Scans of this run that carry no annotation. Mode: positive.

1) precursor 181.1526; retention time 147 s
95.0855 <2%>, 113.0961 <100%>, 123.0416 <38%>, 163.1230 <1%>, 181.1527 <46%>

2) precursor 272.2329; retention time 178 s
83.0857 <2%>, 100.1120 <55%>, 209.1648 <27%>, 227.1754 <100%>

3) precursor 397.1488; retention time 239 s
227.1065 <54%>, 255.1023 <47%>, 259.0969 <54%>, 273.1121 <63%>, 287.1281 <60%>, 301.1079 <49%>, 315.1240 <69%>, 319.1208 <50%>, 333.1345 <77%>, 351.1454 <44%>,
361.1299 <70%>, 379.1427 <100%>, 380.1324 <48%>, 397.1530 <100%>

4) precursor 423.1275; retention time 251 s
239.1066 <14%>, 253.1234 <15%>, 285.1133 <14%>, 299.1292 <14%>, 313.1077 <16%>, 313.1385 <17%>, 341.1397 <22%>, 359.1112 <19%>, 359.1517 <19%>, 387.1466 <30%>,
391.1501 <19%>, 405.1205 <27%>, 405.1655 <27%>, 423.1269 <100%>

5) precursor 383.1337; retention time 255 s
187.1115 <49%>, 189.0907 <48%>, 215.1071 <51%>, 227.1077 <48%>, 259.0967 <65%>, 273.1127 <74%>, 291.1234 <49%>, 301.1075 <70%>, 301.1437 <51%>, 305.1037 <51%>,
319.1180 <100%>, 337.1300 <63%>, 347.1129 <69%>, 365.1213 <88%>

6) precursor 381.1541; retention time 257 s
201.0906 <30%>, 215.1067 <36%>, 229.1219 <30%>, 243.1013 <31%>, 257.1174 <43%>, 271.1330 <32%>, 299.1282 <40%>, 303.1254 <30%>, 317.1027 <34%>, 317.1393 <57%>,
335.1476 <30%>, 345.1346 <47%>, 363.1496 <71%>, 381.1586 <100%>

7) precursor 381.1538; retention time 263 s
173.0961 <32%>, 215.1062 <35%>, 229.1221 <36%>, 243.1010 <31%>, 257.1172 <32%>, 285.1123 <33%>, 299.1278 <37%>, 317.1391 <57%>, 335.1508 <34%>, 345.1344 <58%>,
349.1371 <33%>, 363.1074 <31%>, 363.1476 <65%>, 381.1577 <100%>

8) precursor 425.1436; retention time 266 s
269.1174 <26%>, 273.1126 <27%>, 283.0969 <27%>, 301.1073 <36%>, 315.1226 <38%>, 329.1028 <29%>, 343.1185 <29%>, 343.1529 <31%>, 347.1114 <28%>, 361.1286 <48%>,
379.1378 <26%>, 389.1164 <32%>, 407.1277 <40%>, 425.1389 <100%>

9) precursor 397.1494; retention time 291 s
213.0917 <52%>, 227.1071 <58%>, 231.1021 <58%>, 273.1128 <78%>, 287.1283 <63%>, 291.1232 <51%>, 301.1075 <60%>, 315.1227 <73%>, 319.1186 <62%>, 333.1342 <87%>,
351.1449 <58%>, 361.1255 <69%>, 379.1367 <85%>, 397.1450 <100%>

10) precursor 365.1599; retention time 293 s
173.0961 <25%>, 241.1220 <29%>, 255.1377 <26%>, 259.1326 <28%>, 273.1130 <29%>, 283.1331 <28%>, 301.1073 <27%>, 301.1439 <58%>, 319.1182 <29%>, 319.1551 <43%>,
329.1395 <41%>, 347.1130 <34%>, 347.1511 <57%>, 365.1617 <100%>

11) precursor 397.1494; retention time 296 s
215.1069 <46%>, 227.1072 <51%>, 245.1171 <49%>, 273.1123 <56%>, 287.1280 <49%>, 291.1226 <45%>, 301.1077 <52%>, 315.1224 <58%>, 319.1182 <54%>, 333.1337 <73%>,
351.1441 <47%>, 361.1281 <71%>, 379.1355 <75%>, 397.1458 <100%>

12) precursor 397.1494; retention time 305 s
227.1071 <50%>, 229.1226 <47%>, 245.1174 <45%>, 255.1021 <48%>, 273.1125 <71%>, 287.1280 <49%>, 301.1071 <52%>, 315.1230 <58%>, 319.1179 <57%>, 333.1333 <80%>,
351.1441 <59%>, 361.1259 <54%>, 379.1362 <100%>, 397.1454 <98%>

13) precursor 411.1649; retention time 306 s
227.1078 <54%>, 241.1230 <57%>, 245.1173 <53%>, 269.1173 <69%>, 273.1124 <55%>, 287.1281 <91%>, 301.1438 <53%>, 315.1229 <69%>, 329.1385 <79%>, 333.1345 <70%>,
347.1494 <68%>, 375.1432 <86%>, 393.1563 <100%>, 411.1695 <97%>

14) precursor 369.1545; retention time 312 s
173.0964 <43%>, 189.0907 <42%>, 203.1067 <51%>, 217.1223 <45%>, 231.1017 <49%>, 245.1174 <76%>, 259.1335 <42%>, 273.1125 <55%>, 287.1278 <69%>, 291.1233 <45%>,
305.1387 <100%>, 323.1505 <49%>, 333.1333 <75%>, 351.1449 <91%>

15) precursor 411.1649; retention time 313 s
227.1066 <47%>, 241.1231 <55%>, 259.1335 <41%>, 269.1173 <59%>, 273.1131 <47%>, 287.1280 <65%>, 301.1436 <55%>, 315.1230 <66%>, 329.1383 <69%>, 333.1342 <66%>,
347.1493 <70%>, 375.1428 <68%>, 393.1566 <80%>, 411.1677 <100%>

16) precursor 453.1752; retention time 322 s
241.1227 <31%>, 255.1022 <33%>, 283.1331 <38%>, 297.1122 <31%>, 315.1232 <30%>, 329.1390 <37%>, 343.1542 <31%>, 357.1338 <43%>, 371.1480 <34%>, 375.1438 <34%>,
389.1606 <51%>, 417.1497 <34%>, 435.1676 <58%>, 453.1810 <100%>

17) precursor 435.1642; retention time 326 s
267.1376 <8%>, 269.1178 <10%>, 283.1333 <10%>, 311.1278 <12%>, 325.1438 <9%>, 329.1392 <9%>, 339.1238 <8%>, 353.1382 <8%>, 357.1340 <8%>, 371.1465 <14%>,
389.1600 <11%>, 399.1365 <9%>, 417.1511 <20%>, 435.1679 <100%>

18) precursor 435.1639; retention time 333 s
211.1118 <10%>, 255.1395 <9%>, 267.1384 <10%>, 269.1172 <11%>, 283.1331 <13%>, 311.1282 <10%>, 325.1443 <11%>, 339.1234 <10%>, 343.1553 <10%>, 357.1321 <9%>,
371.1459 <13%>, 389.1591 <14%>, 417.1498 <22%>, 435.1685 <100%>

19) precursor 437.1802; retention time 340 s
253.1237 <25%>, 267.1383 <23%>, 295.1333 <31%>, 299.1280 <25%>, 313.1436 <43%>, 327.1590 <27%>, 341.1387 <33%>, 345.1339 <24%>, 355.1542 <28%>, 359.1496 <29%>,
373.1668 <40%>, 401.1598 <31%>, 419.1743 <45%>, 437.1859 <100%>

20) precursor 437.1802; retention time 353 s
225.1270 <62%>, 253.1237 <58%>, 267.1387 <61%>, 295.1336 <68%>, 299.1281 <68%>, 313.1439 <78%>, 327.1594 <62%>, 341.1388 <75%>, 355.1541 <62%>, 359.1496 <86%>,
373.1645 <95%>, 391.1772 <69%>, 401.1547 <67%>, 419.1720 <100%>

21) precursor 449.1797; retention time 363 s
109.0651 <10%>, 283.1325 <9%>, 297.1482 <8%>, 311.1291 <8%>, 325.1438 <9%>, 325.1801 <8%>, 339.1602 <8%>, 343.1571 <8%>, 367.1532 <8%>, 371.1455 <9%>,
385.1636 <10%>, 417.1558 <8%>, 431.1689 <17%>, 449.1862 <100%>

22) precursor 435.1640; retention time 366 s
283.1324 <10%>, 297.1479 <9%>, 311.1271 <9%>, 311.1637 <9%>, 325.1425 <10%>, 339.1584 <7%>, 353.1738 <7%>, 357.1320 <7%>, 371.1464 <8%>, 371.1856 <10%>,
389.1563 <9%>, 417.1444 <14%>, 417.2032 <9%>, 435.1615 <100%>

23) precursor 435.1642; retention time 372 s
123.0804 <8%>, 269.1163 <8%>, 297.1475 <10%>, 311.1631 <8%>, 325.1426 <8%>, 339.1578 <8%>, 353.1740 <9%>, 371.1881 <13%>, 375.1425 <8%>, 399.1828 <11%>,
403.1360 <8%>, 417.1457 <14%>, 417.2000 <10%>, 435.1604 <100%>

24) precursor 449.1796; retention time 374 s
109.0651 <10%>, 123.0804 <10%>, 189.0903 <10%>, 297.1486 <11%>, 325.1437 <15%>, 339.1596 <12%>, 343.1543 <11%>, 353.1368 <12%>, 367.1912 <10%>, 385.1631 <14%>,
403.1724 <11%>, 417.1565 <11%>, 431.1673 <22%>, 449.1855 <100%>

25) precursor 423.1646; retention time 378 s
285.1474 <20%>, 299.1267 <20%>, 299.1628 <17%>, 313.1422 <19%>, 327.1213 <18%>, 327.1581 <22%>, 341.1733 <18%>, 345.1340 <20%>, 345.1677 <20%>, 359.1477 <21%>,
387.1845 <17%>, 405.1456 <25%>, 405.1910 <18%>, 423.1605 <100%>

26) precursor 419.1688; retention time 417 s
107.0852 <6%>, 119.0858 <6%>, 225.1267 <6%>, 281.1528 <7%>, 323.1620 <6%>, 327.1566 <6%>, 341.1393 <8%>, 341.1704 <6%>, 355.1512 <7%>, 355.1895 <9%>,
383.1858 <7%>, 401.1497 <12%>, 401.2043 <13%>, 419.1655 <100%>

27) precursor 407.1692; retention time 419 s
241.1233 <12%>, 269.1177 <11%>, 283.1333 <16%>, 297.1479 <12%>, 301.1438 <14%>, 315.1587 <11%>, 329.1376 <14%>, 343.1548 <15%>, 343.1865 <13%>, 361.1654 <14%>,
375.1421 <12%>, 389.1543 <22%>, 389.2042 <14%>, 407.1674 <100%>

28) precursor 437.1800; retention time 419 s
95.0854 <15%>, 123.0805 <15%>, 135.0804 <13%>, 173.0964 <14%>, 257.1172 <16%>, 281.1530 <13%>, 299.1278 <14%>, 313.1437 <16%>, 341.1368 <19%>, 341.1757 <17%>,
359.1481 <15%>, 373.1642 <14%>, 419.1620 <25%>, 437.1760 <100%>

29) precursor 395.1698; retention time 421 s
173.0960 <29%>, 243.1383 <31%>, 257.1175 <31%>, 271.1330 <32%>, 289.1432 <29%>, 299.1281 <35%>, 299.1643 <30%>, 317.1378 <43%>, 331.1535 <48%>, 349.1645 <28%>,
359.1475 <30%>, 377.1552 <43%>, 377.2001 <28%>, 395.1672 <100%>

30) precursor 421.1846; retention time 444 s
109.0649 <11%>, 157.1013 <8%>, 171.1169 <8%>, 241.1223 <8%>, 269.1534 <8%>, 273.1681 <9%>, 283.1320 <11%>, 297.1472 <9%>, 301.1427 <8%>, 343.1521 <12%>,
357.1685 <11%>, 385.1594 <8%>, 403.1686 <17%>, 421.1822 <100%>

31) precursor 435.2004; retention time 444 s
107.0852 <80%>, 109.0648 <71%>, 119.0856 <60%>, 133.1014 <72%>, 145.1013 <65%>, 269.1544 <68%>, 283.1695 <58%>, 293.1536 <60%>, 297.1492 <75%>, 311.1643 <73%>,
329.1754 <63%>, 357.1704 <100%>, 371.1840 <66%>, 417.1902 <94%>

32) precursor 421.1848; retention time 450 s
109.0646 <8%>, 123.0801 <8%>, 157.1013 <9%>, 159.1170 <8%>, 273.1691 <14%>, 297.1479 <10%>, 311.1632 <8%>, 325.1431 <11%>, 329.1740 <9%>, 343.1535 <10%>,
357.1691 <11%>, 375.1790 <10%>, 403.1700 <16%>, 421.1826 <100%>

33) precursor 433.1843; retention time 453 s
107.0854 <7%>, 155.0707 <13%>, 201.0906 <7%>, 267.1368 <7%>, 281.1530 <9%>, 309.1470 <8%>, 355.1520 <7%>, 369.1667 <7%>, 369.2066 <7%>, 397.1980 <7%>,
401.1591 <7%>, 415.1642 <13%>, 415.2130 <9%>, 433.1824 <100%>

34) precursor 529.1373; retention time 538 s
84.9597 <7%>, 103.0066 <3%>, 197.0121 <5%>, 207.0327 <6%>, 225.0434 <44%>, 243.0540 <17%>, 251.0226 <30%>, 269.0332 <64%>, 274.0388 <2%>, 287.0436 <4%>,
292.0492 <3%>, 307.0488 <100%>, 325.0595 <70%>, 348.0754 <8%>

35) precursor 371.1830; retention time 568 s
81.0700 <14%>, 95.0854 <28%>, 107.0855 <20%>, 109.0646 <13%>, 109.1011 <27%>, 111.0806 <15%>, 114.0549 <14%>, 115.0756 <13%>, 119.0856 <13%>, 121.1009 <16%>,
123.0803 <27%>, 135.0803 <18%>, 193.0836 <24%>, 371.1853 <100%>

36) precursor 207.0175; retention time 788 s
102.9561 <2%>, 115.9641 <100%>, 116.9720 <9%>, 133.9746 <48%>, 138.9801 <2%>, 142.9752 <1%>, 148.0868 <2%>, 155.9748 <2%>, 156.9907 <11%>, 165.1134 <2%>,
165.9910 <7%>, 184.0016 <15%>, 190.0974 <1%>, 207.0184 <3%>

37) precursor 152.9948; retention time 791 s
88.0043 <17%>, 88.9524 <23%>, 89.0020 <100%>, 97.0095 <9%>, 98.0073 <48%>, 100.0144 <31%>, 101.0114 <13%>, 111.9683 <82%>, 112.0179 <47%>, 117.9594 <26%>,
129.9789 <41%>, 135.9701 <17%>, 140.9754 <12%>, 152.9949 <8%>

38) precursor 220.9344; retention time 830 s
90.9766 <100%>, 105.0701 <2%>, 109.1016 <1%>, 119.0856 <2%>, 133.1012 <3%>, 137.0594 <2%>, 147.1166 <2%>, 161.0959 <13%>, 161.1322 <1%>, 165.0548 <7%>,
175.1118 <4%>, 179.1071 <7%>, 203.1070 <4%>, 203.1430 <2%>

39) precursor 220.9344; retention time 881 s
90.9766 <100%>, 95.0852 <2%>, 105.0697 <2%>, 133.1011 <3%>, 137.0596 <2%>, 147.0804 <1%>, 161.0961 <12%>, 161.1329 <2%>, 165.0539 <7%>, 175.1120 <4%>,
175.1486 <2%>, 179.1060 <8%>, 195.0446 <1%>, 203.1070 <5%>

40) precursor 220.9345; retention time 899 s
90.9766 <100%>, 105.0701 <2%>, 107.0854 <1%>, 119.0862 <2%>, 133.1012 <2%>, 137.0594 <2%>, 161.0958 <14%>, 161.1328 <2%>, 165.0548 <9%>, 165.0909 <1%>,
175.1114 <7%>, 179.1066 <8%>, 193.1225 <2%>, 203.1064 <4%>

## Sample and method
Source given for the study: environmental samples
Acquired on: Q Exactive
Material: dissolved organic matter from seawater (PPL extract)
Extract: solid phase extraction (PPL), methanol
Method: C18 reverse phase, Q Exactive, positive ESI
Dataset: Lab ETNP 2017 and 2018
